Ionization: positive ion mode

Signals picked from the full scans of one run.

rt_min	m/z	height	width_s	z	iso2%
15.78	406.331	7.5e1	4	-	-
15.79	396.232	8.0e1	5	-	-
15.80	354.197	7.9e1	3	1	-
15.82	592.580	7.3e1	33	-	-
15.91	578.568	7.3e1	25	-	-
15.96	284.293	8.5e2	3	-	-
15.96	285.301	2.3e2	3	-	-
16.01	228.200	8.0e1	3	-	-
16.02	293.287	2.0e2	5	1	-
16.02	620.616	9.0e1	8	1	-
16.02	310.291	2.1e3	3	-	-
16.02	311.309	1.2e3	3	-	-
16.02	619.608	1.3e2	4	-	-
16.09	566.568	8.0e1	40	-	-
16.17	580.580	7.4e1	29	-	-
16.18	336.322	1.4e3	2	-	-
16.18	337.331	5.1e2	3	-	-
16.18	319.301	3.6e2	3	-	-
16.18	290.212	8.7e1	3	-	-
16.18	268.229	7.7e1	3	-	-
16.18	338.345	1.1e2	8	-	-
16.26	633.157	8.7e1	3	1	-
16.44	144.985	8.4e1	64	-	-
16.49	610.189	8.1e1	10	-	-
16.52	324.330	1.9e2	4	-	-
16.57	101.072	1.4e2	68	-	-
16.66	413.267	8.3e2	4	1	8
16.66	391.286	5.9e2	4	1	-
16.66	414.277	2.7e2	6	1	-
16.66	149.024	1.6e2	4	-	-
16.66	803.543	1.4e2	3	-	-
16.68	393.300	2.5e2	4	1	-
16.77	144.983	7.6e1	5	-	-
16.82	536.168	7.9e1	5	-	-
16.99	338.304	2.6e3	2	-	-
16.99	340.379	1.0e3	2	-	-
16.99	374.306	8.3e1	4	-	-
17.00	675.676	4.4e3	3	1	13
17.00	338.870	1.5e3	2	-	-
17.00	339.280	1.0e3	2	-	-
17.00	340.031	8.4e2	4	-	-
17.00	339.135	7.9e2	2	-	-
17.00	321.316	7.0e2	4	1	-
17.00	339.886	6.0e2	2	-	-
17.00	406.327	5.6e2	4	1	-
17.00	340.783	5.5e2	3	-	-
17.00	341.302	2.6e2	3	-	-
17.00	340.167	2.3e2	3	-	-
17.00	340.926	2.3e2	3	-	-
17.00	340.270	2.0e2	3	-	-
17.00	339.515	2.0e2	4	-	-
17.00	339.008	2.0e2	3	-	-
17.00	341.159	1.8e2	2	-	-
17.00	340.534	1.5e2	3	-	-
17.00	303.309	9.6e1	3	-	-
17.00	376.326	7.6e1	4	-	-
17.00	360.326	7.4e1	4	-	-
17.01	266.176	2.4e2	4	-	-
17.01	284.186	9.5e1	6	-	-
17.01	228.198	2.5e2	6	1	-
17.02	312.328	3.9e2	4	1	-
17.08	620.609	7.4e1	8	-	-
17.14	750.526	2.3e2	6	1	-
17.14	685.441	1.1e2	4	1	-
17.14	694.492	8.2e1	4	-	-
17.15	708.515	1.4e2	6	1	-
17.15	764.538	1.4e2	6	1	-
17.15	620.603	8.4e1	5	-	-
17.16	663.461	1.0e2	5	1	-
17.16	763.520	9.4e1	4	-	-
17.16	580.577	7.5e1	15	-	-
17.17	648.640	7.2e1	15	-	-
17.20	592.578	8.3e1	27	-	-
17.21	634.623	7.7e1	16	-	-
17.23	608.606	7.4e1	14	-	-
17.25	636.638	7.5e1	6	-	-
17.27	622.615	7.7e1	4	-	-
17.28	618.589	7.6e1	21	-	-
17.29	566.562	7.2e1	20	-	-
17.33	662.659	7.4e1	17	-	-
17.33	620.614	7.1e1	7	-	-
17.39	606.594	8.1e1	26	-	-
17.41	580.573	7.4e1	5	-	-
17.44	580.580	7.2e1	5	-	-
17.45	608.610	8.7e1	7	-	-
17.46	622.625	7.7e1	24	-	-
17.48	606.596	8.1e1	5	1	-
17.49	634.626	8.0e1	11	-	-
17.50	594.594	8.2e1	27	-	-
17.52	620.608	8.7e1	14	-	-
17.54	580.571	7.3e1	8	-	-
17.57	338.348	7.2e1	11	-	-
17.58	171.185	2.6e2	3	-	-
17.58	100.114	1.4e2	3	-	-
17.59	102.130	7.2e1	9	-	-
17.62	606.592	8.1e1	13	-	-
17.64	608.614	8.9e1	8	-	-
17.65	636.636	7.4e1	15	-	-
17.66	620.611	8.2e1	3	-	-
17.66	226.956	1.1e2	13	-	-
17.68	594.583	7.5e1	8	-	-
17.69	618.597	7.6e1	15	-	-
17.70	594.595	7.5e1	8	-	-
17.70	634.627	7.4e1	10	-	-
17.71	622.618	8.5e1	7	-	-
17.71	578.567	7.3e1	11	-	-
17.73	632.601	7.5e1	4	-	-
17.73	604.574	7.4e1	5	-	-
17.74	580.578	7.3e1	10	-	-
17.76	648.646	7.6e1	6	-	-
17.77	608.603	8.9e1	10	-	-
17.77	620.610	7.7e1	4	-	-
17.79	146.982	2.3e2	15	-	-
17.79	103.958	1.5e2	5	-	-
17.80	486.828	1.1e2	4	-	-
17.80	105.957	7.9e1	3	-	-
17.81	449.792	5.1e2	2	-	-
17.81	494.813	3.9e2	2	-	-
17.81	451.796	2.0e2	2	-	-
17.81	488.824	1.9e2	3	-	-
17.81	486.824	1.8e2	3	-	-
17.81	447.801	1.3e2	2	-	-
17.82	149.956	3.4e2	2	-	-
17.82	151.954	1.6e2	2	-	-
17.82	102.509	1.3e2	2	-	-
17.83	223.993	1.5e2	4	-	-
17.83	243.890	1.4e2	4	-	-
17.83	270.891	1.2e2	4	-	-
17.83	201.009	9.4e1	9	-	-
17.83	111.984	8.1e1	6	-	-
17.88	241.886	4.6e2	6	1	-
17.88	258.889	1.4e2	4	-	-
17.88	282.914	9.3e1	5	-	-
17.89	131.934	9.1e1	3	-	-
17.89	172.958	8.0e1	3	-	-
17.89	213.895	7.8e1	5	-	-
17.92	158.963	3.6e2	19	-	-
17.93	110.019	2.0e2	18	-	-
17.93	128.954	1.6e2	18	-	-
17.94	111.979	1.0e2	8	-	-
17.95	182.985	2.1e2	6	-	-
17.98	141.957	6.7e2	50	-	-
17.98	130.969	2.1e2	19	1	-
17.98	139.969	8.5e1	24	-	-
17.99	154.995	2.0e2	14	-	-
17.99	114.969	7.4e1	22	-	-
17.99	258.888	1.8e2	4	-	-
17.99	142.966	8.6e1	14	-	-
18.01	113.962	5.8e2	26	-	-
18.01	287.894	1.1e2	16	-	-
18.01	159.971	8.2e1	17	-	-
18.03	182.987	1.6e2	12	-	-
18.03	363.796	7.7e1	7	-	-
18.04	408.794	8.3e1	16	-	-
18.06	408.787	7.8e1	4	-	-
18.08	142.963	7.7e1	12	-	-
18.15	246.866	1.7e2	12	1	-
18.16	258.888	1.2e2	8	-	-
18.21	154.997	9.2e1	5	-	-
18.25	155.000	7.2e1	10	-	-
